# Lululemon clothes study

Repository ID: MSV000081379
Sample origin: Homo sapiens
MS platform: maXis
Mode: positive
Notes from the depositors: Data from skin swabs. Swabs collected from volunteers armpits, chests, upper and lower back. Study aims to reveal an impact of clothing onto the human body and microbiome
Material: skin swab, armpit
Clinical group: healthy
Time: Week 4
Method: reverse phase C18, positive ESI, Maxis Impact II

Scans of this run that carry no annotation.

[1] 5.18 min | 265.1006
strong (>30%): 225.1366 265.1022
medium (5-30%): 99.9902 109.1001 115.0747 124.9935 135.0814 150.0615 193.0574 209.1200 227.0861 240.2386 246.0829 249.1508 254.1453

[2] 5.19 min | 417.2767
strong (>30%): 417.2819
medium (5-30%): 119.0854 133.0627 291.9698 343.2074 397.1866 407.8663 415.0664 415.2271
weak (<5%): 91.0549 104.0633 120.0886 135.0782 135.1183 171.1333 180.1349 213.0840 216.1590 229.0378 279.1622 281.1188 287.0869 332.1922 338.1716 351.2525 361.1523 363.1002 389.7011

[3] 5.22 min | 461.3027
strong (>30%): 461.3093
medium (5-30%): 93.0688 133.8412 135.0789 139.1104 181.0877 200.9109 207.0945 208.1332 227.1249 228.1345 233.0789 238.1870 245.0403 255.1724 268.2539 291.1434 312.0080 333.1692 336.0909 383.2140 384.2205 387.2791 394.3181 427.2545 443.2614 446.9732 459.2621

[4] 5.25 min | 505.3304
strong (>30%): 143.1131 162.0630 173.1346 207.1089 241.0942 242.0940 273.0569 275.8546 277.2091 285.0894 289.0574 297.1306 311.1820 315.2422 333.2129 339.9794 348.2209 349.0836 388.1890 396.2187 406.3072 421.1974 428.2401 452.9083 493.0569 503.0566 503.2698 503.3022

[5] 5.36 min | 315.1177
strong (>30%): 149.0602
medium (5-30%): 105.0322 150.0632
weak (<5%): 77.0383 97.1038 106.0317 106.0493 127.0680 139.1503 147.1144 151.2004 189.0960 198.0196 241.1529 249.0688 261.2258 263.0734 268.2576 269.2659 270.1653 271.0925 281.2170 295.2318 297.2129 313.2862 313.3219

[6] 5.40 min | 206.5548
strong (>30%): 105.0332 197.0137
medium (5-30%): 100.9862 106.0275 106.0434 126.9670 147.9779 160.9924 171.1201 178.9994 180.0091 186.1173 195.0493 197.0455 198.0083 204.0464
weak (<5%): 199.8537

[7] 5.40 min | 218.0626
strong (>30%): 105.0335 197.0123 215.0215
medium (5-30%): 105.0651 105.0814 106.0352 113.0571 160.9912 179.0000 180.0038 186.1091 195.0482 197.0399 197.1909 198.0081 204.0250 204.0563 206.0525 207.0571 215.0534 216.0234
weak (<5%): 215.2754

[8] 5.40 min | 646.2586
strong (>30%): 149.0597 337.1033
medium (5-30%): 150.0647 315.1239 316.1259 332.1486
weak (<5%): 105.0331 129.0941 151.0656 181.0983 185.0484 197.0203 203.1413 211.0768 251.0369 305.0782 329.1355 333.1504 334.0990 335.2633 336.0541 337.1545 338.1140 471.3110 483.2053 487.2059 527.3691 643.3881

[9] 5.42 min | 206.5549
strong (>30%): 105.0340
medium (5-30%): 105.0589 106.0358 136.9670 160.9887 161.9918 173.0793 179.0024 180.0010 182.9789 183.9986 195.0471 195.1156 197.0121 198.0053 204.0618
weak (<5%): 196.0542 196.9854

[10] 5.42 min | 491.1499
strong (>30%): 149.0593 334.0969 475.1040
medium (5-30%): 105.0339 179.0064 267.0526 273.0758 335.1006 336.0909 371.0789 389.0878 390.0912 475.7438
weak (<5%): 106.0163 160.9917 164.9888 195.1191 268.0611 282.0874 283.2023 324.1597 326.1038 331.7417 345.0627 397.0906 426.2265 455.3072 489.3750

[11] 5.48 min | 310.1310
strong (>30%): 91.0682 167.0882 167.1089 182.0028 195.0354 195.9319 212.1287 230.9315 233.9342 237.0483 243.0650 246.1453 247.2056 250.0947 268.0519 273.1097 273.1689 275.1606 276.1559 286.1075 288.1745 291.1878 292.0516 292.2592 293.1723 293.2154 310.1341
medium (5-30%): 304.7101

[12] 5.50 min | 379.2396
strong (>30%): 93.0746 107.0876 124.0379 129.0683 179.1074 183.0413 189.0496 189.0825 191.0262 223.1212 231.1404 241.1098 244.1186 250.1451 251.1382 253.1621 257.0968 263.1673 290.9024 341.0563 341.6707 342.1089 347.0700 359.1480 377.1277 377.1955 377.2285 377.2690
